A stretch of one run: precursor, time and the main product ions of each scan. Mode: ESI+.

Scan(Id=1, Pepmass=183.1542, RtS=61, ms2=[(72.080, 44), (85.064, 3), (156.139, 100), (157.143, 6), (159.971, 2)])

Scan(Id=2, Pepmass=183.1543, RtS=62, ms2=[(72.081, 41), (85.064, 3), (141.958, 5), (156.139, 100), (157.142, 7), (159.969, 2)])

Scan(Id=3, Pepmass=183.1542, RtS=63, ms2=[(72.081, 43), (85.064, 6), (141.959, 4), (156.139, 100), (157.141, 11)])

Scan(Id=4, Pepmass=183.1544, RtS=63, ms2=[(72.080, 38), (85.064, 3), (141.959, 5), (156.139, 100), (157.142, 7)])

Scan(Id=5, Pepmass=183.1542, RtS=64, ms2=[(72.080, 43), (85.063, 2), (141.959, 3), (156.139, 100), (157.141, 6)])

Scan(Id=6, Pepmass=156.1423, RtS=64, ms2=[(72.080, 100), (73.084, 9), (85.064, 8), (85.079, 10), (105.068, 6), (110.124, 8), (111.050, 8), (121.070, 7), (139.000, 10)])

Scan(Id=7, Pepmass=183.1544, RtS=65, ms2=[(72.080, 43), (85.064, 4), (141.961, 2), (156.139, 100), (157.139, 9), (159.969, 3)])

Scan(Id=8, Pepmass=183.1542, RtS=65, ms2=[(72.080, 37), (85.064, 3), (137.133, 2), (141.957, 2), (156.139, 100), (157.141, 6), (159.969, 2)])

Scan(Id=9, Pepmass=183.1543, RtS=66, ms2=[(72.081, 42), (85.064, 2), (137.134, 2), (141.957, 4), (156.139, 100), (157.144, 9), (159.969, 2)])

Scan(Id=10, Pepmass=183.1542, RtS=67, ms2=[(72.081, 43), (73.084, 2), (85.065, 4), (137.134, 2), (141.960, 4), (156.138, 100), (157.142, 6), (159.971, 4)])

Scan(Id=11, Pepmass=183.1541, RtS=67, ms2=[(72.080, 45), (85.064, 3), (141.960, 4), (156.139, 100), (157.142, 8), (159.969, 4)])

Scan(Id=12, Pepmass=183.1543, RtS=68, ms2=[(72.081, 43), (73.082, 2), (85.064, 4), (137.132, 3), (141.958, 5), (156.139, 100), (157.141, 6), (159.968, 3)])

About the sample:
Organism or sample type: Euphorbia horrida
Acquired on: Maxis II q-TOF
Preparation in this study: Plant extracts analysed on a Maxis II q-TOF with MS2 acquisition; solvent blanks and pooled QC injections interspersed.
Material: stem
Study: Various plant parts
